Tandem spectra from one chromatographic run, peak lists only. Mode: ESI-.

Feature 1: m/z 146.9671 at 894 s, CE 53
59.3128:4 61.9884:100 81.4127:4 91.9905:5

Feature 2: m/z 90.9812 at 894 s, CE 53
52.4230:75 55.9925:84 64.2738:84 76.8855:100 83.4007:93

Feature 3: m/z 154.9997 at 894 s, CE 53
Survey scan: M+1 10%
51.1977:39 55.0188:100 63.8216:41 87.8314:54 91.9891:76 91.9939:63 116.6238:52 129.4288:56 151.5701:56

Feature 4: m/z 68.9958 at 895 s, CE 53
65.4825:91 66.5212:100

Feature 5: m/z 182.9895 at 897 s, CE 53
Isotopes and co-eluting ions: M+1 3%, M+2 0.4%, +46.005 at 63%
68.9958:100 112.9871:24

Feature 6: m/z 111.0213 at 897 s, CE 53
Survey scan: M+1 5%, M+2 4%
61.0134:5 62.9642:7 73.0164:6 78.9593:31 91.9896:6 111.0214:100

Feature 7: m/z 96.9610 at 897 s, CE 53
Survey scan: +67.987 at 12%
78.9594:31 79.9578:41 91.9881:2 91.9934:2 96.9611:100

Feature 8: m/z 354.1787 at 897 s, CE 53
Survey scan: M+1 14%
91.9886:100 91.9937:70 93.0470:84 110.0737:98 149.9762:48 223.1571:75 354.1797:96

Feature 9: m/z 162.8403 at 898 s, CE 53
56.0227:40 84.9379:39 91.9881:40 91.9931:100 94.9242:41 162.8419:86

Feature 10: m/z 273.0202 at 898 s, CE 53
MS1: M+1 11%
68.9958:100 75.4192:33 75.4319:30 85.8511:32 91.9923:27 131.6644:27

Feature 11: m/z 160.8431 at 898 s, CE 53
51.5959:52 64.4881:46 68.5623:41 73.0298:49 115.4276:41 141.0859:48 160.8438:100

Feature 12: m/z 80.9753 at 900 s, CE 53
61.2797:100

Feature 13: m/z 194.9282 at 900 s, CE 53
79.9578:13 96.9612:100

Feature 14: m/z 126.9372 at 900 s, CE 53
50.5610:14 60.9980:15 62.2544:15 65.8721:14 68.7359:13 82.9465:100 90.6634:15 91.9904:33 113.3803:15

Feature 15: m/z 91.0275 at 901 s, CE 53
54.6303:97 54.9464:93 68.3700:99 82.4874:100

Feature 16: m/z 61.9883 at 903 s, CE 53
61.9884:100

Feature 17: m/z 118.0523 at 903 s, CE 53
72.0092:27 74.0249:100 74.0331:18 100.9976:15 118.0523:42

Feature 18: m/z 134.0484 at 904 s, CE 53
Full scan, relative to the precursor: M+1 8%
91.9920:12 92.0261:23 107.0375:44 134.0486:100

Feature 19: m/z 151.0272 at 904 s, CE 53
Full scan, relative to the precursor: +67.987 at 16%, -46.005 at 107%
74.4754:23 108.0217:67 151.0276:100

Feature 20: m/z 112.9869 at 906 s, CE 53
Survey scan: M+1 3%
68.9959:100

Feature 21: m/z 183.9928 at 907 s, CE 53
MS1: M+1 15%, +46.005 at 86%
68.9958:100 69.9993:45 91.9930:36 113.9904:22 128.1288:14

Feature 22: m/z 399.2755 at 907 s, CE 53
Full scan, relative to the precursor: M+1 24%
91.9896:100 154.1669:83 301.0270:82 327.1822:89

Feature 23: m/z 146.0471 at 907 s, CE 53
52.1925:59 54.5920:62 74.0252:63 87.5272:68 91.9922:100 118.5873:77 142.9406:77

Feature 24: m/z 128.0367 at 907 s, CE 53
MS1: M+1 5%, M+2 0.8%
51.0267:61 59.9941:72 84.9436:100 90.9697:72

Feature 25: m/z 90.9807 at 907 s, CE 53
53.2900:100 57.0747:95

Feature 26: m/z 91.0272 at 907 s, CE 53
55.8527:100

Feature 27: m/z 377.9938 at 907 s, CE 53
54.9836:6 79.9578:15 91.9909:6 96.9610:100 105.1130:5 360.8541:6

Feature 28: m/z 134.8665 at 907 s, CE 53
65.0146:50 66.0100:15 75.0091:11 89.0254:6 92.0263:100 121.9022:7 133.0168:7 134.8671:30

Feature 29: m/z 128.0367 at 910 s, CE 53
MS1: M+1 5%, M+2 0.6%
51.5540:3 52.2941:3 81.7096:3 86.6967:3 86.7480:3 91.9896:4 100.5146:3 123.0210:3 128.0368:100

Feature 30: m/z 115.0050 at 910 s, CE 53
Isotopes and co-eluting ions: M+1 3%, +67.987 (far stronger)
50.8307:52 51.6523:51 56.2876:49 70.1944:54 71.0140:100 74.2953:56 85.8722:57 96.1754:67

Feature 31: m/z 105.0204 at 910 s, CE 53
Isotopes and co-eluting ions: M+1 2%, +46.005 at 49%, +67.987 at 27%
59.0137:84 72.9935:32 75.0090:27 105.0206:100

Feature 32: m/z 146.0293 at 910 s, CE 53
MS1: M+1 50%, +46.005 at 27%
50.6987:70 52.9851:78 59.4583:66 61.9882:93 70.7627:71 78.9631:82 80.7852:76 80.7906:73 86.7499:88 125.4011:100

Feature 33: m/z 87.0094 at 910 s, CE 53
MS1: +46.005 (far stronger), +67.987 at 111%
50.3791:84 60.0860:78 62.6849:100 64.5307:92 74.4609:95

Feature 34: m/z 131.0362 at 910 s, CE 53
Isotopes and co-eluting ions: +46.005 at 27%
53.2006:83 57.2119:83 64.5200:88 65.2648:88 85.0388:99 87.7396:90 114.0233:100

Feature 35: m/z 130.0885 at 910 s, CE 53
57.4888:24 61.9884:100 83.8428:27 88.0412:49 115.5237:32 130.0884:36

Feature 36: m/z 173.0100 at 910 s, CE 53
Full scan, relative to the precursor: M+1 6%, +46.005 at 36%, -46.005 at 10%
62.3586:80 71.2480:89 71.5025:82 110.9894:100

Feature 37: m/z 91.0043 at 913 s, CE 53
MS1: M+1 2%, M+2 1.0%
54.1340:78 57.3980:77 59.9981:72 61.4973:84 75.2584:100

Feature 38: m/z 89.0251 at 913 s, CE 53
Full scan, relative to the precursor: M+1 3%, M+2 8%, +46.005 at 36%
60.9936:2 63.3939:1 78.3895:1 87.0095:2 89.0251:100

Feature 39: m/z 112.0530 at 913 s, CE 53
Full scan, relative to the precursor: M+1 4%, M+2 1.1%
70.2678:2 83.8184:2 91.9921:4 112.0531:100

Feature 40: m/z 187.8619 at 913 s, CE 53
61.9883:100 65.8961:6 91.9890:9 141.8693:43 159.8801:39 178.1391:8

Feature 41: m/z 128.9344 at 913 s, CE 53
50.0138:29 55.0613:27 55.9444:28 84.9439:100 91.9921:58

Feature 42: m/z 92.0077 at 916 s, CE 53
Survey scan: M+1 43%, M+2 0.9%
58.0334:99 59.0056:100

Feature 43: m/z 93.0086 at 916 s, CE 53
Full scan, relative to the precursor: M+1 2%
55.8332:100 71.2731:96

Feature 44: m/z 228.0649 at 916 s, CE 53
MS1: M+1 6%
78.9595:100 168.0441:5 168.9541:4

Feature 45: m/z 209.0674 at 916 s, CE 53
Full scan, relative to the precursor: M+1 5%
54.4280:38 57.3554:36 66.6730:46 67.6406:41 80.9416:45 91.9915:100 93.7409:41 102.5433:59 103.4033:46 147.4423:46

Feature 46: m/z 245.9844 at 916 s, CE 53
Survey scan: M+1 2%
61.9883:100

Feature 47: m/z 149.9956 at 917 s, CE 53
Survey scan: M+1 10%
55.2870:73 57.1540:56 62.1324:68 66.5632:70 69.4861:59 106.0065:92 108.8813:60 149.9950:100

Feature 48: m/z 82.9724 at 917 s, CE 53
55.7037:100

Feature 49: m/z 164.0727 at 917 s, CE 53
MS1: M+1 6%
68.9871:40 91.9916:100 128.9106:48 147.0477:77

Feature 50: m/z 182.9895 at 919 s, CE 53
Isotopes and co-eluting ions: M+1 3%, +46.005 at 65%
68.9958:100 112.9872:24

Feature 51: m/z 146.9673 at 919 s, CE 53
61.9883:100

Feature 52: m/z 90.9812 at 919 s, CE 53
77.0046:100

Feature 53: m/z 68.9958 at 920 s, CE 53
56.3866:99 59.6083:81 66.6256:100

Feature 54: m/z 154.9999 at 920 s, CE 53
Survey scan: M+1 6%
55.0187:44 81.0038:31 85.1111:27 96.9610:100 107.1090:30

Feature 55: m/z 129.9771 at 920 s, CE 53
60.0993:8 61.9883:100 69.9315:9 74.1819:8 80.1296:9 97.3397:9 97.9917:9

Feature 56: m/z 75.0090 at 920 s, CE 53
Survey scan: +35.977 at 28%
67.4685:12 73.4642:11 75.0090:100

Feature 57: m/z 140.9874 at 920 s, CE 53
90.8964:59 91.9905:100 115.0006:53 116.9699:56

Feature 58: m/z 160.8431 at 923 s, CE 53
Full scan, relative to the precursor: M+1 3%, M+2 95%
50.4660:4 56.2161:5 81.6684:4 88.7794:5 91.3246:6 91.9890:5 118.6098:5 138.5798:5 160.8435:100

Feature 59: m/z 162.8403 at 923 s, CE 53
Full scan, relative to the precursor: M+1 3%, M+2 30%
64.9804:8 91.9917:15 109.0035:8 138.1810:9 162.8403:100

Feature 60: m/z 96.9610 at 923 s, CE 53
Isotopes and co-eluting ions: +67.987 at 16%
78.9594:23 79.9577:36 96.9611:100

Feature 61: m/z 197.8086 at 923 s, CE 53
61.9883:100 68.9458:38 91.9911:75 97.0450:39 162.8410:70

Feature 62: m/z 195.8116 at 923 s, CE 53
105.0908:30 160.8437:100 176.0330:35 176.9725:31

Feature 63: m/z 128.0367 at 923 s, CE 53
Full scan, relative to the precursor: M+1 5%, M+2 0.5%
50.7078:11 61.9884:100 88.0415:23 112.6838:12

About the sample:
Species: Mus musculus
Instrument: Thermo Q Exactive Orbitrap
Material: duodenum intestinal content
Time: 4 h after injection
Treatment: vehicle (saline)
This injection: sample source: Intestinal content; chromatography: HILIC; Merck SeQuant ZIC-HILIC (150 x 2.1 mm, 5 µm); treatment group: Vehicle
Study: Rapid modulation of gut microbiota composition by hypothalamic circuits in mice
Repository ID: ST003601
